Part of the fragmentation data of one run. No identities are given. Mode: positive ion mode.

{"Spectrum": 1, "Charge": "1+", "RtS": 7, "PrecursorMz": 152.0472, "mz_values": [58.066,59.073,70.942,84.960,86.993,88.004,92.950,97.008,100.024,101.026,102.948,105.003,107.960,111.968,113.964,128.019,129.020,129.979,130.017,141.959,146.030,152.047], "intensity_values": [17,31,9,8,2,5,2,2,9,1,1,2,2,24,2,15,5,10,2,2,2,100]}

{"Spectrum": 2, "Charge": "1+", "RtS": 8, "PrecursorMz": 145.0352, "mz_values": [56.965,84.960,97.008,102.970,120.981,121.966,122.019], "intensity_values": [4,100,4,23,8,13,64]}

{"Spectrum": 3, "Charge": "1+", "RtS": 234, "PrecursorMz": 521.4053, "mz_values": [70.065,72.081,75.960,81.070,84.081,86.097,95.085,107.086,110.072,114.103,130.086,135.116,147.118,159.117,173.118,185.132,211.133,330.726,369.844,419.335,426.340,521.405], "intensity_values": [6,5,3,5,4,12,4,3,4,6,3,3,4,5,4,4,5,3,3,4,4,100]}

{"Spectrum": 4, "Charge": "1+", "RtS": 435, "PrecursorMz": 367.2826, "mz_values": [80.948,90.977,162.998,341.904,367.282], "intensity_values": [4,21,5,3,100]}

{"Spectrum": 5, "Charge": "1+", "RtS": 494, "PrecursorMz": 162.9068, "mz_values": [60.947,89.060,105.033,116.071], "intensity_values": [10,18,100,20]}

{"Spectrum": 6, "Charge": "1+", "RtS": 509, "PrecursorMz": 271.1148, "mz_values": [57.070,69.904,184.889,185.889,271.114], "intensity_values": [9,5,57,8,100]}

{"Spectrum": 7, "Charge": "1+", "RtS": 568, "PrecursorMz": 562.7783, "mz_values": [90.977,92.976,158.964,226.951,396.301], "intensity_values": [100,3,54,16,4]}

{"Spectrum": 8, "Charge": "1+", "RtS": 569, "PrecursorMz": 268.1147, "mz_values": [87.044,90.977,101.060,132.987,158.964,172.097,186.112,268.115], "intensity_values": [13,100,20,4,23,26,30,6]}

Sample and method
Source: Mus musculus
MS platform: Q Exactive
Preparation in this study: Mouse feces extracts analysed by C18 reversed-phase UHPLC on a Thermo Q Exactive, positive polarity LC-MS/MS.
Material: feces
Medium: normal chow diet
Genotype: wild type
Data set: SEED - Fpr1
Keywords: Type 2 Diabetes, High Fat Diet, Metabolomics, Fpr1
